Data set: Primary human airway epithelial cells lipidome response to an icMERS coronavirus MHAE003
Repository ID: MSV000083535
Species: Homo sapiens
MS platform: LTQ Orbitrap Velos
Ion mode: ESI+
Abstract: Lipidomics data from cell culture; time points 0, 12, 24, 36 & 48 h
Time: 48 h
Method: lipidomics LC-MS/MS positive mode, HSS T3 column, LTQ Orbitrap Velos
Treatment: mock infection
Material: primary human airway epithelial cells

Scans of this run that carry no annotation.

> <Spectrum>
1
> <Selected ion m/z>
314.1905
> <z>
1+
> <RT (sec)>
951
m/z (Th), Int.
106.1360, 24
149.0789, 31
150.0165, 34
210.2181, 29
219.2357, 235
236.2755, 42
282.2488, 40
296.3583, 999
297.2779, 933
298.1474, 35

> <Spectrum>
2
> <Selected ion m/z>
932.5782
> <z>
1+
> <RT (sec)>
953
m/z (Th), Int.
227.2536, 999
227.9142, 145
235.1189, 50
287.2049, 21
451.3648, 22
487.5507, 34
531.5499, 26
689.5977, 27
914.8854, 46
915.7749, 344

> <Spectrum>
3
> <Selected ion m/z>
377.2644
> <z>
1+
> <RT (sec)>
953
m/z (Th), Int.
123.0585, 39
193.1427, 46
251.2812, 20
263.3009, 23
289.3266, 23
293.3589, 35
295.3212, 28
317.3658, 34
321.2997, 49
335.3171, 27
341.4149, 48
345.3555, 999
358.3259, 30
359.3668, 409
360.3643, 21

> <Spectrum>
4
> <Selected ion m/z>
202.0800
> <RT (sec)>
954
m/z (Th), Int.
142.1330, 104
156.1626, 20
159.2059, 27
161.1719, 28
174.2066, 41
184.2257, 999
185.0671, 156
186.0191, 21

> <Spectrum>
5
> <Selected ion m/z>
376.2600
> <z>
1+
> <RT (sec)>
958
m/z (Th), Int.
121.1556, 27
123.1512, 39
149.1955, 22
163.1890, 24
170.0584, 20
177.0612, 38
219.2153, 26
234.2899, 65
246.2740, 22
251.2308, 57
252.2302, 34
257.3093, 23
260.2737, 20
276.2814, 30
292.2984, 43
293.2903, 291
295.2592, 34
297.2744, 20
299.3420, 38
302.2332, 187
303.2647, 39
313.3372, 65
314.3244, 26
317.2087, 24
318.3727, 48
319.3703, 37
330.3758, 41
331.3136, 168
334.6856, 30
341.4106, 49
345.8519, 25
348.3433, 33
357.3843, 207
358.3813, 999
359.2955, 274
361.2925, 27

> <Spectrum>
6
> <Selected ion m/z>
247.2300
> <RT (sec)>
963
m/z (Th), Int.
89.1268, 223
107.1344, 999
163.1814, 31
177.2109, 56
185.2386, 25
191.2319, 74

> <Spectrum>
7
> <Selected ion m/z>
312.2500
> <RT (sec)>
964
m/z (Th), Int.
183.1221, 999
235.0076, 31
281.3213, 82
295.3323, 63

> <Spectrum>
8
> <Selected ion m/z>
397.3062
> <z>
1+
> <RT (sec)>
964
m/z (Th), Int.
166.9535, 25
181.1728, 26
203.2478, 28
207.2401, 158
208.1746, 178
217.2784, 24
218.0827, 22
219.2538, 52
225.2334, 31
253.2960, 48
267.3220, 32
271.3065, 33
281.2958, 31
292.8666, 24
295.3356, 29
297.3489, 105
337.3407, 279
338.3250, 37
339.4038, 77
340.6745, 27
341.3426, 115
352.4112, 35
365.4083, 173
379.3804, 999
380.2219, 132
380.9930, 23

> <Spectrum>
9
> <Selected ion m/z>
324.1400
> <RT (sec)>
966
m/z (Th), Int.
95.0834, 34
149.1956, 32
167.1570, 49
168.0821, 55
176.1708, 32
179.1940, 103
205.2340, 41
219.2530, 59
220.2328, 46
223.2635, 41
225.2329, 41
233.2526, 98
235.2977, 50
239.2015, 38
243.8517, 40
246.2606, 50
263.9193, 999
265.2085, 80
266.0794, 74
267.0778, 52
268.2379, 185
279.3087, 279
287.3346, 172
289.2943, 32
305.3459, 940
315.3323, 682
315.9729, 248

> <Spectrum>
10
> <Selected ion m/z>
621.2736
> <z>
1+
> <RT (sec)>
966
m/z (Th), Int.
173.1323, 27
283.0187, 30
337.0235, 54
377.0547, 136
393.0858, 81
453.0866, 39
509.1488, 436
565.2108, 999

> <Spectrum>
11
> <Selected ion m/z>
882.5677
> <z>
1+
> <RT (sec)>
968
m/z (Th), Int.
216.1616, 98
298.3088, 125
302.3510, 44
385.4638, 243
416.4289, 32
467.5512, 310
485.5204, 25
499.4802, 355
581.5898, 607
585.5806, 202
668.6342, 231
699.6185, 405
731.7401, 56
750.7578, 999
751.7562, 29
821.8925, 23
865.0009, 42
865.8514, 39

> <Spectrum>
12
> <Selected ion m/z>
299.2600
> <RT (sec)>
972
m/z (Th), Int.
105.1123, 138
112.0865, 54
133.9526, 28
160.9067, 29
199.2285, 33
207.2592, 39
216.9440, 44
219.2558, 101
221.2525, 999
222.2406, 69
225.2688, 189
240.2469, 66
244.2690, 26
247.0027, 28
253.2707, 93
257.2295, 133
268.2113, 47
272.8085, 36
286.3050, 38

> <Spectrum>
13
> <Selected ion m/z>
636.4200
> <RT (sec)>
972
m/z (Th), Int.
103.0390, 999
104.0423, 221
105.0431, 83
121.0646, 49
122.0679, 25
133.0857, 48
147.0652, 84
147.0806, 35
165.0912, 74
166.0940, 53
191.0932, 24
209.1172, 32
210.1201, 21
233.1900, 68
234.1933, 66
235.1177, 40
235.1962, 32
236.1209, 41
237.1237, 24
277.2162, 159
278.2191, 141
279.2225, 109
321.2442, 21
323.2482, 24
636.4213, 162

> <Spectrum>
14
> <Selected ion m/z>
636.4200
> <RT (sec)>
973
m/z (Th), Int.
147.0898, 85
148.0529, 32
165.1210, 81
191.1485, 119
192.1561, 59
193.1845, 34
209.2362, 70
210.2604, 73
211.2676, 35
235.2417, 346
236.1916, 207
237.2219, 119
253.3018, 30
254.2872, 32
277.3310, 337
279.3264, 314
297.3108, 34
298.3219, 33
323.3759, 196
324.3352, 80
325.3748, 30
366.4330, 30
367.3588, 32
395.4638, 53
396.4853, 35
412.3893, 34
505.4972, 110
506.4803, 476
507.4785, 623
508.5583, 55
516.5002, 154
523.5920, 227
524.6118, 195
618.5721, 572
619.6139, 999
620.5799, 30

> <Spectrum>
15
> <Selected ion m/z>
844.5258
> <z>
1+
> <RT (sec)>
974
m/z (Th), Int.
199.1344, 21
235.1373, 77
271.3369, 56
279.2245, 25
287.2613, 38
359.3582, 68
363.3256, 27
381.3908, 31
407.4297, 26
425.4583, 34
451.4117, 28
469.3831, 31
487.4511, 166
495.3643, 26
531.4273, 121
575.5929, 45
601.5829, 31
619.6320, 24
645.5972, 25
659.8082, 409
731.8115, 21
745.1516, 49
759.6187, 31
826.1775, 37
827.6737, 999
828.5828, 23
836.1771, 21

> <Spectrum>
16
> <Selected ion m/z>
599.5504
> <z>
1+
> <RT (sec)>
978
m/z (Th), Int.
140.1331, 57
385.3412, 40
460.5379, 585
486.5894, 114
487.5737, 999
541.6010, 24
543.3347, 88
565.4739, 24
567.5022, 29
581.4952, 92
582.4610, 31

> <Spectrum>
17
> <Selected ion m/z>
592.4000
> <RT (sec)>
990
m/z (Th), Int.
103.0389, 999
104.0421, 232
105.0428, 103
121.0646, 42
133.0302, 27
133.0851, 40
147.0648, 84
165.0903, 78
167.1065, 33
185.0695, 24
209.1150, 41
210.1210, 41
233.1883, 56
234.1933, 60
235.1196, 47
235.1972, 31
237.1214, 29
262.2542, 28
277.2161, 119
278.2177, 101
279.2226, 123
303.2559, 23
352.9480, 31
370.9040, 30
418.8306, 31
433.2881, 34
463.2431, 41
544.2441, 30

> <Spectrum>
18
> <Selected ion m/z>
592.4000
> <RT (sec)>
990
m/z (Th), Int.
147.1251, 77
148.1443, 41
165.1049, 110
166.1040, 59
191.1616, 110
192.1691, 48
209.2014, 165
210.1803, 115
211.1824, 86
233.2524, 87
235.2415, 395
236.2038, 251
237.1752, 119
253.2500, 52
277.3447, 308
278.3274, 370
279.2802, 293
280.2473, 167
281.2758, 63
297.2250, 45
298.2348, 65
299.3231, 40
321.3443, 211
322.3594, 309
323.3531, 205
324.3038, 44
342.3614, 42
367.2940, 43
461.3975, 330
462.3926, 999
463.3905, 839
479.5446, 101
480.5809, 52
573.7015, 102
574.5824, 838
575.5469, 872

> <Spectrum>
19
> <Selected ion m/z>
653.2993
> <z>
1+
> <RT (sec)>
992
m/z (Th), Int.
541.3588, 197
579.3987, 96
597.4084, 999
598.3113, 29
635.4808, 34

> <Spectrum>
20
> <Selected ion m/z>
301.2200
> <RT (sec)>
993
m/z (Th), Int.
125.1411, 213
149.1095, 206
161.1736, 197
163.0749, 105
179.2041, 188
189.2282, 148
191.1651, 40
201.1881, 392
203.2446, 182
205.0673, 82
213.2407, 61
217.2151, 288
218.0860, 34
227.2796, 72
231.2397, 94
240.2793, 35
241.2872, 28
243.2851, 261
264.0393, 211
264.9207, 46
283.3313, 999
292.1371, 97

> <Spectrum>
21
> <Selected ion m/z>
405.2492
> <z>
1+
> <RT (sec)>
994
m/z (Th), Int.
303.3315, 999
303.9998, 128
375.4012, 885
376.2116, 85

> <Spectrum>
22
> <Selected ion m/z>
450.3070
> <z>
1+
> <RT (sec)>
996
m/z (Th), Int.
394.4078, 22
404.7317, 56
405.4377, 999
406.4521, 45
432.5026, 131
433.4618, 107

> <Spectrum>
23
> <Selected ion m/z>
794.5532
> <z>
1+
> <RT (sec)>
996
m/z (Th), Int.
277.2164, 21
479.3134, 21
563.3703, 773
581.3813, 101
591.3649, 24
629.4177, 68
647.4283, 999
665.4384, 176

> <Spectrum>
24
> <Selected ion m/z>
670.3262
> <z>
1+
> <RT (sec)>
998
m/z (Th), Int.
371.3583, 31
405.7412, 31
468.5482, 28
490.5670, 25
537.5464, 38
540.6944, 28
555.4488, 24
557.6234, 114
558.5618, 46
565.8276, 35
569.5334, 24
571.8143, 40
572.7230, 33
589.6533, 33
592.7204, 25
593.5175, 46
595.6116, 26
607.4500, 999
608.7644, 51
610.6868, 26
612.6649, 44
613.5670, 51
614.4354, 67
617.9387, 29
624.4911, 76
625.5316, 123
626.4189, 43
634.6548, 60
635.4930, 450
636.4723, 45
637.5610, 32
638.6472, 30
651.8309, 56
652.7801, 306
653.5326, 783
661.8851, 70

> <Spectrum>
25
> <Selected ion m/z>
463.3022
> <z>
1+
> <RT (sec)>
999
m/z (Th), Int.
165.2150, 25
193.1873, 54
323.3814, 22
341.2846, 34
361.4162, 38
362.4142, 38
370.8220, 299
379.4617, 21
389.3950, 38
399.4181, 21
403.3868, 70
405.3882, 999
406.3562, 70
407.3931, 74
416.8274, 22
418.4845, 42
421.5167, 24
427.4636, 51
431.4957, 60
444.5412, 215
445.4724, 543
446.3578, 186
447.2965, 28
454.9499, 30

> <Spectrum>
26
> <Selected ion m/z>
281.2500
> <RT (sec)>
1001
m/z (Th), Int.
111.1353, 237
123.1642, 605
125.1536, 176
127.1352, 200
137.1740, 386
147.1650, 190
153.1795, 230
155.2010, 810
161.2038, 999
163.1989, 339
185.1902, 125
206.2643, 201
207.2314, 442
211.2391, 317
246.2868, 310
253.2837, 104

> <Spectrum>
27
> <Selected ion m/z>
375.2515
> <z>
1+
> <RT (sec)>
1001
m/z (Th), Int.
207.1365, 24
259.1442, 58
274.1677, 102
291.1942, 993
318.1813, 81
332.2329, 30
375.2514, 999

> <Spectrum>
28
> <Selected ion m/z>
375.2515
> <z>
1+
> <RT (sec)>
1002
m/z (Th), Int.
217.1453, 33
232.2085, 27
255.3153, 27
259.2456, 308
274.2318, 683
275.2125, 40
291.2976, 999
292.2830, 58
301.2359, 29
317.3234, 171
318.2755, 194
319.3240, 26
330.3284, 35
357.3453, 103
358.3079, 33

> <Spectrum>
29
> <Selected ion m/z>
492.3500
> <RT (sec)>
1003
m/z (Th), Int.
207.0510, 29
281.3417, 24
309.2980, 28
379.4176, 210
380.4353, 172
393.4520, 59
405.3880, 999
406.0238, 81
418.4823, 66
429.3415, 182
435.4952, 27
436.4277, 58
446.5283, 35
447.4016, 169
448.3867, 21
460.6662, 23
474.5219, 363
475.4693, 53
484.1047, 73

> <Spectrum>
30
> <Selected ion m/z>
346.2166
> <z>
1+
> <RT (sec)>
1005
m/z (Th), Int.
207.2151, 999
233.1779, 120
290.2959, 22
311.2505, 713
328.3565, 111
329.3314, 39

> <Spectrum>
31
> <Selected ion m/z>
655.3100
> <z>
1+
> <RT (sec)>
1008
m/z (Th), Int.
165.0910, 22
181.0259, 67
231.0779, 22
283.1093, 81
313.1201, 218
369.1824, 390
487.1281, 92
542.1786, 60
543.1901, 876
598.2404, 106
599.2529, 999
655.3129, 498

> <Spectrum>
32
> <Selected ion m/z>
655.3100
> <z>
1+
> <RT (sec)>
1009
m/z (Th), Int.
369.2923, 20
542.3736, 30
543.3593, 111
597.4970, 30
598.5041, 197
599.3961, 999
600.0333, 53

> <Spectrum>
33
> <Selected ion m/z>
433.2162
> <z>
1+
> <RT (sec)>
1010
m/z (Th), Int.
105.0939, 475
193.1980, 86
309.3412, 414
311.2160, 28
313.3028, 108
377.3202, 24
415.2973, 999
416.3145, 41

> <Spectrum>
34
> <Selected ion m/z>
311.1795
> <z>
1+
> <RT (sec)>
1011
m/z (Th), Int.
107.1099, 72
167.2067, 111
205.2407, 97
207.2248, 999
208.0736, 72
233.2180, 525
233.8831, 52

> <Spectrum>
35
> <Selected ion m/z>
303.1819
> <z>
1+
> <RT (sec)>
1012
m/z (Th), Int.
84.9216, 24
95.1146, 20
121.1627, 21
135.0235, 196
145.0840, 37
163.1911, 65
175.1864, 58
177.1524, 66
189.1400, 34
190.8172, 378
205.2371, 39
209.2312, 21
219.2327, 457
220.1784, 221
228.2445, 20
231.2260, 30
243.2382, 93
244.2943, 22
245.2809, 112
247.0096, 999
247.8412, 53
257.2921, 232
258.1927, 21
267.3320, 37
285.3272, 855
286.3455, 45

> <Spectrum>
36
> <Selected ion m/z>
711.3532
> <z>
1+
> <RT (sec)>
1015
m/z (Th), Int.
195.0821, 79
323.3701, 66
386.4111, 90
475.5693, 71
500.5083, 68
520.5388, 68
525.5233, 63
534.6414, 65
575.6127, 84
580.5004, 66
581.5999, 265
582.6466, 163
591.5884, 125
595.6111, 99
598.5847, 126
599.6235, 117
609.7749, 80
613.8829, 117
634.5964, 63
635.5925, 126
637.7257, 71
647.7153, 67
650.8680, 244
652.4170, 139
653.5773, 922
654.5669, 213
655.5634, 88
657.8638, 62
665.8662, 135
675.7186, 222
676.6272, 135
679.6077, 208
692.6273, 425
693.6116, 999
694.6157, 699
703.0493, 757

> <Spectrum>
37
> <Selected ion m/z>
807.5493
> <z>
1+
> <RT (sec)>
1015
m/z (Th), Int.
545.3606, 29
563.3702, 241
581.3819, 41
591.3660, 44
629.4155, 29
647.4283, 999
665.4386, 257
675.4218, 39
731.4855, 190
749.4962, 137

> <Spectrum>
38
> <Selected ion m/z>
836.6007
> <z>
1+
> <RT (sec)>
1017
m/z (Th), Int.
95.0855, 38
120.9656, 29
128.8899, 21
133.0858, 46
207.9975, 66
302.7177, 31
307.2629, 88
325.2736, 191
333.8698, 28
343.2389, 72
361.2503, 255
372.8714, 22
406.2243, 37
423.2554, 28
435.1848, 23
461.9329, 23
462.2875, 58
479.3132, 76
489.2976, 73
497.3187, 33
507.3075, 96
529.3534, 23
545.3585, 57
563.3694, 999
573.3542, 32
579.0132, 24
581.3784, 179
591.3634, 184
647.4277, 960
665.4376, 189
675.4193, 36
678.5242, 24
731.4939, 96

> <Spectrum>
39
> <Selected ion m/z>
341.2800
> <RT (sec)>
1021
m/z (Th), Int.
126.1622, 41
138.1408, 300
168.0197, 37
183.2213, 999
183.9832, 68
214.2740, 112
281.3317, 164
284.3201, 41
285.3173, 117

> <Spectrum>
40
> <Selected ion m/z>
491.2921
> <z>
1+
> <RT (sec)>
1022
m/z (Th), Int.
136.0407, 38
363.3992, 30
417.3593, 242
419.3382, 36
435.3494, 223
446.5025, 22
455.4670, 342
472.7459, 57
473.4353, 999
474.3557, 55
